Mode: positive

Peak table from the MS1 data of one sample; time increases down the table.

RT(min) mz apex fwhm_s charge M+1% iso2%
2.72 640.326 1.3e4 3 1 36 -
2.72 755.367 8.5e3 3 1 25 -
2.72 749.122 1.6e4 2 2 145 -
2.72 511.758 1.5e4 2 - - -
2.72 511.508 1.2e4 2 2 72 -
2.72 517.263 9.8e3 3 2 56 -
2.72 682.003 8.4e3 2 3 70 -
2.73 736.162 1.1e4 2 - - -
2.73 735.962 9.5e3 2 - - -
2.73 736.364 8.0e3 2 - - -
2.73 495.275 7.0e3 3 2 49 -
2.73 332.216 1.8e4 1 - - -
2.73 491.935 1.5e4 3 3 71 -
2.74 413.886 1.6e4 2 3 75 -
2.74 478.991 1.2e4 2 - - -
2.74 487.725 8.3e3 2 2 70 -
2.74 620.319 6.6e3 2 2 62 -
2.74 478.236 4.7e4 2 2 57 -
2.74 478.487 4.6e4 2 - - -
2.74 637.317 2.0e4 1 3 101 -
2.74 506.271 1.1e4 4 2 56 -
2.74 487.976 7.9e3 2 - - -
2.75 538.780 4.2e4 2 2 41 -
2.75 538.533 3.7e4 2 2 77 -
2.75 431.229 1.3e4 2 - - -
2.75 431.430 8.2e3 2 - - -
2.75 415.253 9.2e4 2 - - -
2.75 599.389 3.4e4 2 1 32 6
2.75 453.208 2.5e4 2 1 18 10
2.75 300.200 1.5e4 3 2 34 -
2.75 432.490 1.4e4 1 - - -
2.75 437.449 1.3e4 1 - - -
2.75 431.029 1.1e4 2 - - -
2.75 441.179 1.0e4 2 - - -
2.75 717.700 8.1e3 2 3 113 -
2.75 227.103 6.9e3 1 - - -
2.75 506.528 6.6e3 2 - - -
2.76 343.130 9.8e3 2 - - -
2.76 688.774 8.9e3 2 2 62 -
2.77 397.228 3.3e4 2 2 43 -
2.78 443.629 9.7e3 2 - - -
2.79 442.924 7.4e3 2 3 88 -
2.79 328.222 1.0e4 3 1 18 -
2.79 451.212 7.8e3 2 - - -
2.81 505.272 7.2e3 4 2 57 -
2.82 279.092 8.5e3 6 - - -
2.82 695.370 7.3e3 2 - - -
2.82 439.166 1.6e4 3 - - -
2.82 578.306 1.2e4 3 3 84 -
2.82 177.951 6.7e3 22 - - -
2.84 459.280 5.1e4 2 1 21 -
2.84 497.234 2.1e4 2 1 21 -
2.84 476.529 1.3e4 2 - - -
2.84 481.486 6.8e3 1 - - -
2.84 539.788 1.1e4 3 2 64 -
2.86 594.613 1.5e4 2 3 96 -
2.86 434.192 1.5e4 2 2 27 -
2.86 578.584 1.2e4 2 3 53 -
2.86 847.898 1.0e4 2 2 87 -
2.87 469.503 2.6e4 2 2 65 -
2.87 433.943 1.6e4 2 2 53 -
2.87 554.266 6.9e3 2 - - -
2.87 393.203 3.2e4 2 2 38 -
2.87 469.753 2.8e4 2 - - -
2.87 393.451 2.6e4 3 - - -
2.87 625.664 1.3e4 3 3 102 -
2.88 523.933 1.6e4 2 3 95 -
2.89 516.311 1.0e4 2 1 28 -
2.90 588.954 1.4e4 2 3 100 -
2.90 502.515 9.4e3 2 - - -
2.90 681.376 8.9e3 3 - - -
2.90 502.264 8.7e3 2 2 75 -
2.90 681.386 8.1e3 3 2 77 -
2.91 542.290 1.5e4 2 - - -
2.91 434.037 7.5e3 2 - - -
2.91 503.306 3.1e4 2 1 19 -
2.91 541.262 1.7e4 2 - - -
2.91 542.043 1.1e4 2 2 69 -
2.91 520.565 9.1e3 1 - - -
2.93 471.011 1.6e4 3 2 52 -
2.93 572.818 1.4e4 2 - - -
2.93 304.211 1.0e4 2 - - -
2.93 394.861 8.2e3 2 - - -
2.93 627.675 7.8e3 2 3 87 -
2.93 471.258 1.6e4 2 - - -
2.93 604.320 8.2e3 3 3 84 -
2.95 362.207 1.6e4 2 1 28 -
2.95 671.811 1.0e4 2 2 73 -
2.95 448.209 3.7e4 3 3 71 -
2.95 400.238 8.1e3 3 3 76 -
2.96 255.942 1.4e4 49 - - -
2.97 585.288 1.1e4 2 1 31 19
2.98 547.333 1.8e4 2 1 23 -
2.98 377.185 8.4e4 2 1 16 23
2.98 463.165 7.3e4 2 1 17 33
2.98 459.229 1.8e4 2 - - -
2.98 441.396 1.5e4 1 - - -
2.99 459.482 2.1e4 2 - - -
2.99 459.237 1.8e4 3 - - -
2.99 611.971 8.3e3 2 3 108 -
3.01 508.030 2.8e4 2 - - -
3.01 783.361 2.0e4 3 - - -
3.01 535.225 8.6e3 2 3 86 -
3.02 279.094 6.6e4 2 - - -
3.02 298.043 6.2e4 1 - - -
3.02 241.979 3.8e4 2 - - -
3.02 316.051 2.2e4 2 - - -
3.02 188.918 1.6e4 1 - - -
3.02 318.875 1.3e4 1 - - -
3.02 273.951 8.0e3 4 - - -
3.02 507.778 2.6e4 3 2 75 -
3.02 676.698 9.4e3 3 3 125 -
3.02 508.527 7.8e3 2 - - -
3.03 784.359 1.1e4 3 - - -
3.04 613.341 8.0e4 2 1 22 4
3.04 591.359 1.0e4 2 - - -
3.04 536.236 7.2e3 2 - - -
3.04 629.318 7.1e3 3 1 40 -
3.06 515.419 3.5e4 2 1 31 6
3.06 540.044 2.1e4 2 - - -
3.06 539.788 1.5e4 2 2 93 -
3.06 394.178 1.1e4 2 1 19 -
3.07 258.215 6.9e4 2 2 32 -
3.08 536.247 8.4e3 3 3 67 -
3.08 491.734 7.9e3 2 2 55 -
3.08 457.177 1.4e4 2 - - -
3.09 652.412 9.3e4 2 1 23 5
3.09 657.365 4.8e4 2 - - -
3.09 337.171 8.9e3 2 - - -
3.09 318.196 8.8e3 2 2 35 -
3.09 326.708 6.6e3 2 - - -
3.10 329.186 9.3e3 2 - - -
3.10 344.253 7.7e3 3 - - -
3.10 411.171 2.4e4 2 1 21 37
3.10 505.592 1.4e4 2 3 72 -
3.10 606.382 1.1e4 2 1 32 -
3.11 726.338 9.4e4 2 2 73 -
3.11 497.214 2.7e4 3 3 77 -
3.11 243.206 1.8e4 2 - - -
3.11 451.216 1.6e4 2 1 23 -
3.12 506.267 7.6e3 3 2 56 -
3.12 745.311 6.7e3 2 - - -
3.12 470.761 6.3e4 2 2 55 -
3.12 489.735 7.2e3 2 2 62 -
3.13 326.824 7.6e3 2 - - -
3.14 696.437 5.4e4 2 1 28 6
3.14 701.391 2.9e4 2 - - -
3.14 713.685 2.7e4 2 3 114 -
3.14 273.166 1.4e4 4 - - -
3.14 348.723 1.2e4 2 2 29 -
3.14 340.208 1.0e4 2 2 37 -
3.14 351.202 1.0e4 2 2 32 -
3.14 359.181 8.7e3 1 - - -
3.14 545.256 7.2e3 2 - - -
3.15 229.142 5.2e4 4 1 10 -
3.15 217.104 8.8e3 2 - - -
3.15 291.110 8.1e3 3 1 16 -
3.16 239.088 3.2e4 3 1 11 -
3.16 217.107 8.9e3 2 - - -
3.16 358.713 9.2e3 2 - - -
3.16 272.933 8.8e3 8 - - -
3.16 383.165 7.0e3 2 - - -
3.17 182.189 5.9e4 2 1 11 -
3.17 204.105 1.1e4 2 - - -
3.19 740.461 3.8e4 2 1 30 -
3.19 745.416 1.9e4 2 1 30 -
3.19 370.735 1.8e4 2 - - -
3.19 373.213 9.8e3 2 - - -
3.19 362.220 8.9e3 3 - - -
3.19 381.196 8.3e3 2 - - -
3.19 379.248 8.3e3 2 2 38 -
3.19 381.725 7.3e3 2 2 38 -
3.20 272.936 9.1e3 4 - - -
3.20 837.996 7.2e3 2 - - -
3.21 279.089 8.0e3 2 - - -
3.21 430.242 3.8e4 2 1 19 -
3.22 272.933 8.8e3 3 - - -
3.22 772.302 7.3e3 2 - - -
3.22 878.422 7.1e3 2 1 43 -
3.23 450.707 8.2e3 2 2 48 -
3.23 784.485 2.7e4 2 1 36 -
3.23 392.749 1.7e4 2 2 41 -
3.23 789.442 1.5e4 2 1 34 -
3.23 403.735 1.0e4 2 - - -
3.23 395.226 8.1e3 2 2 42 -
3.24 401.263 1.4e4 2 2 39 -
3.24 177.953 6.7e3 63 - - -
3.26 259.199 2.3e4 2 1 15 -
3.26 622.342 8.1e3 2 2 59 -
3.27 203.063 1.1e4 4 - - -
3.27 423.274 2.2e4 2 2 42 -
3.27 828.513 2.2e4 2 1 35 -
3.27 414.761 1.8e4 2 2 44 -
3.27 425.753 1.4e4 2 2 46 -
3.27 833.468 1.2e4 2 1 39 -
3.28 553.785 2.1e4 2 2 36 -
3.28 425.226 7.5e3 2 - - -
3.28 553.533 1.7e4 3 2 76 -
3.28 737.706 9.5e3 3 3 95 -
3.30 406.655 4.0e4 3 2 37 -
3.31 406.650 4.6e4 2 2 32 -
3.31 299.108 2.6e4 2 1 14 -
3.31 774.349 1.2e4 2 1 44 -
3.31 425.624 1.1e4 2 2 42 -
3.31 643.254 7.0e3 2 - - -
3.31 447.766 1.6e4 2 - - -
3.32 445.287 2.9e4 2 2 39 -
3.32 872.539 1.8e4 2 1 34 -
3.32 436.776 1.5e4 2 2 39 -
3.32 870.013 1.3e4 2 - - -
3.32 877.492 1.0e4 2 - - -
3.32 869.812 1.5e4 2 - - -
3.32 869.617 1.2e4 3 - - -
3.32 724.849 1.1e4 3 3 109 -
3.32 870.214 9.2e3 2 - - -
3.32 725.352 7.7e3 2 - - -
3.32 869.411 6.8e3 3 1 81 -
3.33 185.114 1.4e4 3 - - -
3.33 725.014 1.3e4 2 - - -
3.33 845.968 1.0e4 4 - - -
3.33 766.781 7.6e3 2 - - -
3.33 846.066 1.1e4 4 - - -
3.34 705.230 1.1e4 2 - - -
3.34 846.170 7.9e3 4 - - -
3.34 858.413 2.1e4 3 - - -
3.34 715.514 1.7e4 3 3 65 -
3.34 858.215 1.5e4 2 1 25 -
3.34 858.011 8.0e3 2 - - -
3.34 859.009 7.5e3 2 - - -
3.34 866.000 7.2e3 1 - - -
3.35 240.150 2.2e4 3 - - -
3.35 469.781 1.8e4 3 2 47 -
3.35 858.610 1.6e4 2 - - -
3.35 916.562 1.4e4 2 - - -
3.35 715.350 1.4e4 2 3 109 -
3.35 858.810 9.3e3 2 - - -
3.35 921.521 8.8e3 2 - - -
3.35 694.001 5.0e4 2 3 97 -
3.35 467.301 3.4e4 2 2 47 -
3.35 536.282 3.0e4 2 2 59 -
3.35 693.835 2.0e4 2 1 42 -
3.35 700.494 1.6e4 2 - - -
3.35 458.790 1.5e4 2 2 41 -
3.35 840.788 1.1e4 2 - - -
3.35 840.993 7.9e3 2 - - -
3.35 469.249 6.6e3 2 - - -
3.36 832.802 8.7e4 2 1 6 -
3.36 832.601 7.4e4 2 1 22 -
3.36 833.003 7.1e4 2 - - -
3.36 694.171 5.7e4 2 - - -
3.36 833.204 4.6e4 2 - - -
3.36 832.399 3.2e4 2 - - -
3.36 694.504 3.2e4 2 - - -
3.36 833.405 2.9e4 2 - - -
3.36 840.388 2.2e4 2 - - -
3.36 840.188 1.7e4 2 - - -
3.36 840.587 1.7e4 2 - - -
3.36 700.325 1.3e4 2 3 106 -
3.36 700.830 9.3e3 3 - - -
3.36 839.984 7.4e3 2 - - -
3.37 594.549 1.7e4 3 - - -
3.37 594.299 1.3e4 3 2 87 -
3.37 481.186 1.0e4 2 2 63 -
3.37 792.389 7.5e3 2 3 75 -
3.37 961.367 6.6e3 2 2 77 -
3.37 942.394 4.3e4 2 2 83 -
3.37 641.248 2.4e4 2 3 87 -
3.37 940.062 1.4e4 5 - - -
3.37 628.599 1.0e4 2 3 94 -
3.37 940.185 1.0e4 3 - - -
3.37 481.438 9.9e3 2 2 38 -
3.38 939.948 1.4e4 3 - - -
3.38 489.316 4.3e4 2 2 40 -
3.38 491.791 2.1e4 2 2 44 -
3.38 998.752 1.5e4 3 - - -
3.38 480.801 1.3e4 2 2 40 -
3.38 998.569 1.2e4 3 - - -
3.38 965.539 7.4e3 2 1 48 -
3.38 940.307 6.6e3 6 - - -
3.39 960.598 9.3e3 2 1 52 -
3.39 655.959 8.7e3 2 - - -
3.39 830.459 8.4e3 4 - - -
3.39 819.699 7.3e3 3 2 72 -
3.39 656.161 7.9e3 3 - - -
3.39 819.945 7.6e3 2 - - -
3.39 922.620 7.1e3 4 - - -
3.40 411.193 9.6e4 2 1 18 5
3.40 426.790 6.7e4 2 - - -
3.40 427.669 6.1e4 2 1 3 -
3.40 509.139 5.0e4 2 1 19 31
3.40 377.185 4.1e4 2 1 18 28
3.40 425.772 3.4e4 1 - - -
3.40 126.127 3.4e4 2 1 8 -
3.40 427.771 2.7e4 2 - - -
3.40 463.143 2.5e4 3 - - -
3.40 855.370 2.5e4 2 1 41 89
3.40 447.383 1.9e4 3 - - -
3.40 389.210 1.8e4 2 1 19 -
3.40 429.394 1.7e4 2 - - -
3.40 526.129 1.7e4 2 1 27 40
3.40 871.648 1.5e4 2 - - -
3.40 873.646 1.3e4 2 1 14 -
3.40 430.382 1.1e4 1 - - -
3.40 427.923 1.1e4 1 - - -
3.40 335.173 9.3e3 2 - - -
3.40 430.518 8.5e3 1 - - -
3.40 532.150 7.8e3 2 - - -
3.40 451.166 7.5e3 3 - - -
3.41 465.142 9.1e3 3 - - -
3.42 511.329 4.4e4 2 2 43 -
3.42 513.805 2.1e4 2 2 48 -
3.42 502.816 1.1e4 2 - - -
3.43 203.063 1.4e4 3 - - -
3.43 812.983 1.1e4 2 - - -
3.43 805.384 4.6e4 3 1 8 -
3.43 805.187 4.0e4 2 1 17 -
3.43 805.791 2.9e4 2 - - -
3.43 804.989 1.8e4 2 1 68 -
3.43 813.174 8.5e3 2 - - -
3.43 812.776 8.3e3 2 1 23 -
3.43 677.648 7.0e3 2 3 63 -
3.44 805.591 4.0e4 2 - - -
3.44 433.154 3.9e4 2 1 17 33
3.45 533.341 5.3e4 2 2 47 -
3.45 535.818 2.4e4 2 2 59 -
3.45 524.827 1.1e4 2 2 53 -
3.48 555.355 5.6e4 2 2 49 -
3.48 557.832 2.9e4 2 2 47 -
3.48 304.247 1.1e4 3 1 16 -
3.48 844.014 2.0e4 2 - - -
3.48 844.213 1.8e4 2 - - -
3.48 843.814 1.7e4 2 1 23 -
3.48 703.512 1.6e4 2 - - -
3.48 844.413 1.3e4 2 - - -
3.48 844.615 7.1e3 2 - - -
3.49 703.344 1.1e4 2 3 128 -
3.49 703.849 7.8e3 2 - - -
3.50 878.347 8.2e3 2 2 100 -
3.50 577.370 5.5e4 2 2 46 -
3.50 579.844 2.9e4 2 2 51 -
3.50 331.207 9.8e3 4 - - -
3.50 568.854 9.7e3 2 2 63 -
3.50 502.319 7.6e3 3 - - -
3.52 279.094 5.7e4 1 1 16 -
3.52 298.042 5.3e4 1 - - -
3.52 316.052 1.8e4 2 - - -
3.52 188.918 1.5e4 2 - - -
3.52 318.875 1.2e4 2 - - -
3.52 101.950 8.3e3 35 - - -
3.52 167.012 1.7e4 36 - - -
3.53 599.379 5.7e4 2 2 53 -
3.53 601.856 2.5e4 2 2 49 -
3.54 197.172 1.2e4 204 - - -
3.54 218.212 8.6e4 2 1 11 -
3.54 171.150 3.6e4 2 1 10 -
3.54 620.255 2.0e4 2 2 61 -
3.55 712.048 1.5e4 2 3 127 -
3.55 621.394 4.9e4 2 2 56 -
3.55 612.883 7.5e3 3 2 58 -
3.56 623.869 2.0e4 2 2 62 -
3.56 816.601 1.2e4 2 - - -
3.56 678.773 1.2e4 2 - - -
3.56 816.795 1.1e4 2 - - -
3.56 678.571 1.1e4 2 - - -
3.56 816.397 1.0e4 2 - - -
3.56 847.964 8.4e3 2 - - -
3.56 848.213 7.4e3 2 - - -
3.56 310.201 9.0e3 3 - - -
3.56 546.348 7.5e3 2 1 32 -
3.56 165.046 7.3e3 85 - - -
3.57 255.945 1.3e4 12 - - -
3.57 648.766 1.0e4 2 2 71 -
3.57 184.002 1.4e4 105 - - -
3.58 643.406 4.7e4 2 2 55 -
3.58 645.883 2.0e4 2 2 64 -
3.58 429.275 9.4e3 2 3 69 -
3.58 436.598 9.4e3 2 3 54 -
3.58 434.951 7.6e3 2 3 66 -
3.58 430.923 7.4e3 2 3 57 -
3.58 634.891 7.1e3 2 1 27 -
3.60 665.417 4.0e4 2 2 59 -
3.60 667.896 1.7e4 2 2 65 -
3.60 449.624 1.5e4 1 3 57 -
3.60 443.948 1.2e4 2 3 64 -
3.60 695.880 1.0e4 2 2 80 -
3.60 970.922 9.9e3 3 2 65 -
3.60 445.599 7.7e3 2 - - -
3.60 476.906 6.8e3 2 3 77 -
3.61 451.274 1.3e4 3 3 68 -
3.61 590.372 7.0e3 2 - - -
3.62 97.991 4.9e4 125 - - -
3.62 687.428 3.5e4 2 2 65 -
3.62 465.952 1.8e4 2 3 64 -
3.62 149.059 1.5e4 2 1 13 -
3.62 255.945 1.4e4 5 - - -
3.62 460.280 8.3e3 2 3 65 -
3.62 199.130 7.0e3 1 - - -
3.63 646.576 3.8e4 2 2 39 -
3.63 646.326 2.4e4 2 2 117 -
3.63 464.302 1.8e4 2 3 77 -
